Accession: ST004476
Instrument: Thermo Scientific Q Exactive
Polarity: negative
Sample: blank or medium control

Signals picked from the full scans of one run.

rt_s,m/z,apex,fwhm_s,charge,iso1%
996,158.127,2.5e4,21,-,-
997,96.939,1.2e5,11,-,-
997,154.940,6.2e4,14,-,-
997,138.980,3.1e4,10,-,-
997,182.988,3.1e4,20,-,-
997,357.890,2.1e4,6,-,-
997,119.996,2.0e4,15,-,-
998,122.025,1.4e5,25,-,-
998,125.024,3.6e4,43,-,-
998,133.998,3.1e4,8,-,-
998,163.040,2.7e4,42,-,-
998,126.031,2.7e4,44,-,-
998,152.046,2.6e4,14,-,-
998,201.113,2.4e4,11,-,-
998,213.964,2.2e4,38,-,-
998,191.107,2.2e4,26,-,-
999,278.932,1.9e4,16,-,-
1001,97.000,1.1e5,10,-,-
1001,410.868,2.1e4,6,-,-
1001,118.992,1.3e5,2,-,-
1001,155.064,6.2e4,13,-,-
1001,95.010,4.6e4,5,-,-
1001,141.071,4.5e4,16,-,-
1001,254.921,3.0e4,11,-,-
1001,208.934,2.4e4,15,-,-
1001,194.993,2.2e4,10,-,-
1002,276.895,8.5e4,128,-,-
1003,110.976,2.2e4,14,-,-
1003,187.061,2.1e4,21,-,-
1004,118.051,1.4e5,9,-,-
1004,96.939,1.2e5,5,-,-
1004,158.082,9.2e4,3,-,-
1004,154.940,6.3e4,5,-,-
1004,94.990,5.2e4,4,-,-
1004,107.036,5.1e4,4,-,-
1004,138.980,3.6e4,4,-,-
1004,155.046,3.5e4,5,-,-
1004,147.066,3.3e4,10,-,-
1004,149.046,2.9e4,54,-,-
1004,215.015,2.7e4,37,-,-
1004,95.976,4.8e4,107,-,-
1005,135.045,8.7e4,4,-,-
1005,95.011,3.9e4,6,-,-
1005,180.952,2.2e4,7,-,-
1006,84.028,2.7e4,18,-,-
1006,129.031,2.4e4,22,-,-
1006,180.066,2.1e4,23,-,-
1006,143.916,2.0e4,22,-,-
1006,260.910,2.1e4,10,-,-
1006,161.022,2.0e4,4,-,-
1006,259.924,2.0e4,7,-,-
1007,158.127,2.1e4,8,-,-
1007,145.067,3.9e4,15,-,-
1007,193.108,2.3e4,28,-,-
1007,74.033,2.2e4,34,-,-
1007,97.066,2.1e4,16,-,-
1008,349.911,2.2e4,11,-,-
1009,165.077,3.0e4,4,-,-
1009,221.066,1.6e5,8,-,-
1009,110.025,1.1e5,11,-,-
1009,160.061,9.4e4,13,-,-
1009,110.036,8.4e4,51,-,-
1009,175.072,5.0e4,8,-,-
1009,115.051,3.8e4,8,-,-
1009,166.062,3.0e4,6,-,-
1009,103.015,2.4e4,13,-,-
1010,96.939,1.1e5,5,-,-
1010,191.056,9.1e4,22,-,-
1010,177.040,6.9e4,44,-,-
1010,76.012,5.3e4,5,-,-
1010,91.029,3.7e4,14,-,-
1010,133.997,3.1e4,20,-,-
1010,104.043,2.9e4,8,-,-
1010,125.044,2.6e4,5,-,-
1010,194.818,2.3e4,42,-,-
1010,127.996,2.3e4,36,-,-
1010,203.104,2.2e4,5,-,-
1010,136.052,2.1e4,9,-,-
1010,138.031,2.1e4,11,-,-
1010,94.992,2.0e4,4,-,-
1010,149.047,2.0e4,6,-,-
1010,92.034,2.0e4,30,-,-
1010,97.041,1.5e5,10,-,-
1010,235.181,8.7e4,9,-,-
1010,127.051,7.0e4,20,-,-
1010,197.093,6.4e4,16,-,-
1010,202.072,3.9e4,14,-,-
1010,262.093,3.3e4,14,-,-
1010,417.322,2.9e4,13,-,-
1010,390.294,2.9e4,7,-,-
1010,165.021,2.8e4,7,-,-
1010,187.072,2.7e4,20,-,-
1010,326.110,2.4e4,7,-,-
1010,456.846,2.1e4,7,-,-
1011,124.052,1.3e5,11,-,-
1011,122.025,1.2e5,11,-,-
1011,120.067,1.2e5,14,-,-
1011,139.051,7.8e4,11,-,-
1011,138.067,7.7e4,8,-,-
1011,234.098,7.1e4,7,-,-
1011,165.067,6.7e4,17,-,-
1011,165.078,4.8e4,3,-,-
1011,192.088,4.5e4,8,-,-
1011,204.087,3.7e4,47,-,-
1011,232.082,3.6e4,14,-,-
1011,183.077,3.6e4,9,-,-
1011,137.072,3.5e4,11,-,-
1011,135.056,3.1e4,21,-,-
1011,172.061,3.1e4,8,-,-
1011,157.062,3.0e4,10,-,-
1011,169.062,2.9e4,12,-,-
1011,105.046,2.5e4,17,-,-
1011,227.140,2.0e4,4,-,-
1011,213.124,2.0e4,9,-,-
1012,97.000,1.0e5,7,-,-
1012,155.063,5.8e4,10,-,-
1012,141.071,4.7e4,10,-,-
1012,190.072,3.3e4,13,-,-
1012,182.988,3.2e4,22,-,-
1012,96.939,9.1e4,4,-,-
1012,178.072,4.6e4,10,-,-
1012,264.109,3.0e4,16,-,-
1012,234.158,2.4e4,41,-,-
1013,154.940,5.4e4,4,-,-
1013,206.067,4.9e4,9,-,-
1014,159.015,2.5e4,5,-,-
1014,177.903,2.4e4,33,-,-
1015,389.291,1.3e5,9,-,-
1015,169.098,1.1e5,14,-,-
1015,220.082,8.5e4,9,-,-
1015,112.052,7.7e4,17,-,-
1015,152.083,6.9e4,11,-,-
1015,151.088,6.2e4,2,-,-
1015,346.260,5.9e4,8,-,-
1015,111.056,5.9e4,16,-,-
1015,166.098,3.8e4,5,-,-
1015,167.082,3.6e4,19,-,-
1015,473.218,3.3e4,20,-,-
1015,149.072,3.0e4,15,-,-
1015,189.088,3.0e4,8,-,-
1015,182.092,2.8e4,7,-,-
1015,143.046,2.2e4,24,-,-
1015,195.077,2.1e4,6,-,-
1015,181.062,2.5e4,31,-,-
1015,125.044,2.4e4,5,-,-
1015,175.025,2.1e4,20,-,-
1015,168.078,2.0e4,13,-,-
1016,127.897,2.5e4,85,-,-
1016,168.103,2.2e4,5,-,-
1016,179.082,2.2e4,9,-,-
1018,97.000,1.0e5,5,-,-
1018,257.114,2.5e4,10,-,-
1019,195.087,5.0e4,5,-,-
1019,225.098,4.4e4,4,-,-
1019,243.098,3.7e4,17,-,-
1019,194.068,3.2e4,12,-,-
1019,112.999,2.6e4,22,-,-
1019,213.964,2.5e4,32,-,-
1019,149.047,2.4e4,5,-,-
1019,163.040,2.1e4,24,-,-
1019,194.093,2.1e4,6,-,-
1019,187.061,2.0e4,7,-,-
1019,258.950,3.3e4,130,-,-
1019,159.015,2.6e4,18,-,-
1020,182.988,2.9e4,5,-,-
1020,122.025,7.3e4,2,-,-
1020,141.071,2.9e4,4,-,-
1020,95.011,2.6e4,4,-,-
1020,158.127,2.5e4,37,-,-
1021,270.935,8.5e4,84,-,-
1021,426.889,5.3e4,90,-,-
1021,338.887,3.0e4,100,-,-
1021,349.912,2.8e4,34,-,-
1021,110.976,2.4e4,8,-,-
1021,122.994,2.4e4,20,-,-
1021,394.846,2.3e4,20,-,-
1021,315.879,2.3e4,10,-,-
1021,129.031,2.1e4,19,-,-
1021,106.986,2.0e4,17,-,-
1022,158.944,2.0e4,27,-,-
1022,119.054,4.9e4,18,-,-
1022,119.996,2.6e4,10,-,-
1023,265.148,2.1e4,16,-,-
1024,330.901,1.5e5,110,-,-
1024,297.153,2.4e4,20,-,-
1025,193.108,2.3e4,36,-,-
1025,278.932,2.2e4,15,-,-
1025,136.962,2.3e4,9,-,-
1026,256.950,5.0e4,88,-,-
1026,271.228,2.9e4,6,-,-
1026,134.036,2.3e4,7,-,-
1026,154.087,2.0e4,6,-,-
1026,154.941,4.5e4,7,-,-
1026,94.951,3.2e4,6,-,-
1026,140.964,3.1e4,6,-,-
1026,186.965,2.3e4,42,-,-
1026,259.924,2.1e4,12,-,-
1026,100.991,2.0e4,7,-,-
1027,389.291,1.3e5,2,-,-
1027,171.077,1.2e5,2,-,-
1027,208.082,1.0e5,2,-,-
1027,96.939,7.6e4,4,-,-
1027,195.087,5.6e4,4,-,-
1027,417.322,3.3e4,5,-,-
1027,190.072,3.2e4,9,-,-
1027,125.024,2.9e4,11,-,-
1027,149.065,2.7e4,8,-,-
1028,97.000,9.6e4,7,-,-
1028,76.012,4.3e4,5,-,-
1028,91.030,2.2e4,9,-,-
1028,91.029,2.2e4,14,-,-
1029,180.952,2.7e4,54,-,-
1029,374.847,2.4e4,23,-,-
1029,414.865,1.9e4,21,-,-
1030,182.988,3.1e4,9,-,-
1030,198.893,2.1e4,16,-,-
1031,408.879,3.0e4,58,-,-
1031,175.025,2.6e4,7,-,-
1031,284.919,2.6e4,84,-,-
1031,132.030,2.6e4,19,-,-
1031,110.976,2.3e4,7,-,-
1031,259.118,2.2e4,11,-,-
1031,205.071,2.2e4,9,-,-
1031,189.040,2.1e4,8,-,-
1031,96.939,1.1e5,13,-,-
1031,154.939,6.4e4,18,-,-
1031,282.957,2.3e4,24,-,-
1031,194.818,2.3e4,28,-,-
1031,130.957,2.1e4,10,-,-
1032,320.967,2.0e4,14,-,-
1033,348.912,1.7e5,106,-,-
1033,273.883,1.2e5,91,-,-
1033,119.054,3.0e4,3,-,-
1033,237.958,2.2e4,8,-,-
1034,122.025,1.0e5,11,-,-
1034,119.995,2.6e4,17,-,-
1034,372.883,2.8e4,25,-,-
1034,238.981,2.2e4,8,-,-
1034,74.033,2.1e4,20,-,-
1035,177.903,2.6e4,26,-,-
1035,169.050,2.2e4,5,-,-
1035,351.860,2.1e4,4,-,-
1035,111.045,2.0e4,26,-,-
1036,95.011,4.1e4,7,-,-
1036,288.949,3.8e4,104,-,-
1036,91.029,3.2e4,17,-,-
1036,202.029,2.2e4,24,-,-
1037,270.889,3.7e4,109,-,-
1037,187.061,2.0e4,7,-,-
1037,185.093,1.7e5,3,-,-
1037,137.072,1.5e5,3,-,-
1037,165.067,1.5e5,3,-,-
1037,109.030,1.5e5,2,-,-
1037,138.067,1.4e5,2,-,-
1037,235.181,1.4e5,3,-,-
1037,155.082,1.4e5,4,-,-
1037,277.181,1.4e5,5,-,-
1037,104.035,1.3e5,12,-,-
1037,125.036,1.3e5,4,-,-
1037,152.083,1.2e5,2,-,-
1037,133.077,1.2e5,5,-,-
1037,234.098,1.2e5,4,-,-
1037,122.061,1.1e5,4,-,-
1037,346.260,1.0e5,4,-,-
1037,118.030,9.9e4,3,-,-
1037,141.067,9.1e4,4,-,-
1037,257.114,8.8e4,4,-,-
1037,220.082,8.6e4,4,-,-
1037,197.129,8.5e4,4,-,-
1037,117.046,8.3e4,4,-,-
1037,167.082,8.3e4,4,-,-
1037,189.088,8.0e4,6,-,-
1037,138.056,7.5e4,3,-,-
1037,135.056,7.2e4,4,-,-
1037,149.072,6.8e4,4,-,-
1037,243.098,6.7e4,5,-,-
1037,105.046,6.2e4,3,-,-
1037,155.064,6.2e4,6,-,-
1037,204.087,6.1e4,6,-,-
1037,183.077,5.5e4,10,-,-
1037,181.062,5.1e4,3,-,-
1037,473.218,4.8e4,15,-,-
1037,157.062,4.6e4,11,-,-
1037,271.228,4.4e4,14,-,-
1037,208.109,4.3e4,20,-,-
1037,168.066,4.2e4,4,-,-
1037,213.124,4.1e4,3,-,-
1037,194.068,4.1e4,8,-,-
1037,91.030,4.0e4,7,-,-
1037,133.997,3.8e4,17,-,-
1037,190.072,3.7e4,9,-,-
1037,134.025,3.7e4,24,-,-
1037,143.046,3.4e4,16,-,-
1037,169.062,3.4e4,32,-,-
1037,262.093,3.0e4,13,-,-
1037,100.040,2.7e4,15,-,-
1037,144.078,2.6e4,7,-,-
1037,147.066,2.5e4,36,-,-
1037,173.045,2.3e4,18,-,-
1038,96.939,8.6e4,2,-,-
1038,149.945,2.6e4,74,-,-
1038,122.025,1.2e5,10,-,-
1038,148.063,6.8e4,12,-,-
1038,94.990,6.7e4,6,-,-
1038,154.051,3.4e4,51,-,-
1038,194.093,3.2e4,32,-,-
1038,125.024,2.5e4,8,-,-
1038,186.113,2.4e4,18,-,-
1039,97.000,1.0e5,14,-,-
1040,274.880,4.3e4,32,-,-
1040,196.929,4.2e4,91,-,-
1040,187.072,2.7e4,27,-,-
1040,166.062,2.6e4,17,-,-
1040,294.906,6.0e4,33,-,-
1040,196.910,5.7e4,92,-,-
1040,122.994,3.7e4,27,-,-
1040,94.951,3.5e4,2,-,-
1040,191.108,2.6e4,33,-,-
1040,234.976,2.6e4,32,-,-
1040,161.913,2.4e4,14,-,-
1040,194.993,2.3e4,55,-,-
1040,374.847,2.2e4,15,-,-
1040,189.077,2.1e4,14,-,-
1040,260.892,2.1e4,16,-,-
1040,312.982,2.1e4,4,-,-
1040,132.030,2.1e4,6,-,-
1041,200.954,3.7e4,95,-,-
1041,159.015,2.3e4,4,-,-
1041,149.065,2.6e4,4,-,-
1041,299.201,2.4e4,20,-,-
1041,294.179,2.1e4,6,-,-
1043,92.025,5.4e4,16,-,-
1043,161.035,3.1e4,25,-,-
1043,132.946,2.7e4,5,-,-
1043,138.980,2.6e4,9,-,-
1043,175.061,2.4e4,21,-,-
1043,191.104,2.3e4,6,-,-
1043,196.902,7.9e4,93,-,-
1043,256.910,2.1e4,24,-,-
1044,141.070,4.5e4,27,-,-
1046,155.063,6.3e4,13,-,-
1046,346.260,2.9e4,7,-,-
1046,195.087,2.5e4,6,-,-
1046,158.989,2.1e4,62,-,-
1046,119.022,4.9e4,2,-,-
1046,159.015,2.1e4,9,-,-
1047,122.025,8.6e4,4,-,-
1047,372.971,5.5e4,78,-,-
1047,254.921,3.4e4,46,-,-
1047,188.905,3.0e4,47,-,-
1047,218.006,2.8e4,19,-,-
1047,90.010,2.5e4,9,-,-
1047,417.322,2.2e4,6,-,-
1047,260.910,2.1e4,17,-,-
1047,238.981,2.0e4,15,-,-
1047,213.964,2.0e4,11,-,-
1048,130.957,2.6e4,6,-,-
1048,74.033,2.1e4,23,-,-
1049,331.901,2.6e4,63,-,-
1049,96.939,9.6e4,7,-,-
1049,154.940,6.4e4,7,-,-
1049,132.982,2.8e4,80,-,-
1050,312.891,8.6e4,106,-,-
1050,350.860,5.8e4,73,1,27
1050,182.988,2.7e4,20,-,-
1050,316.887,2.7e4,29,-,-
1050,372.883,2.4e4,17,-,-
1050,380.869,3.6e4,125,-,-
1051,235.913,2.4e4,13,-,-
1051,198.893,2.1e4,7,-,-
1052,182.988,3.6e4,5,-,-
1052,161.022,2.6e4,16,-,-
1052,315.254,2.6e4,39,-,-
1052,115.921,2.2e4,28,-,-
1052,196.904,5.1e4,93,-,-
1053,154.940,5.3e4,11,-,-
1053,140.964,4.0e4,8,-,-
1053,262.953,3.3e4,35,-,-
1053,213.015,2.2e4,18,-,-
1054,181.091,1.2e5,3,-,-
1054,169.098,9.7e4,3,-,-
1054,107.036,6.0e4,4,-,-
1054,135.044,4.4e4,7,-,-
1054,151.088,3.8e4,5,-,-
1054,152.046,3.7e4,63,-,-
1054,138.056,3.5e4,13,-,-
1054,138.980,2.9e4,5,-,-
1054,137.072,2.8e4,9,-,-
1054,135.056,2.4e4,15,-,-
1054,243.098,2.4e4,4,-,-
1054,125.044,2.4e4,5,-,-
1054,138.031,2.1e4,10,-,-
1054,146.046,1.2e5,63,-,-
1054,130.051,1.0e5,13,-,-
1054,97.000,9.4e4,10,-,-
1054,155.046,3.0e4,18,-,-
1054,225.098,3.0e4,4,-,-
1054,132.946,2.7e4,15,-,-
1054,149.072,2.5e4,5,-,-
1054,149.065,2.5e4,3,-,-
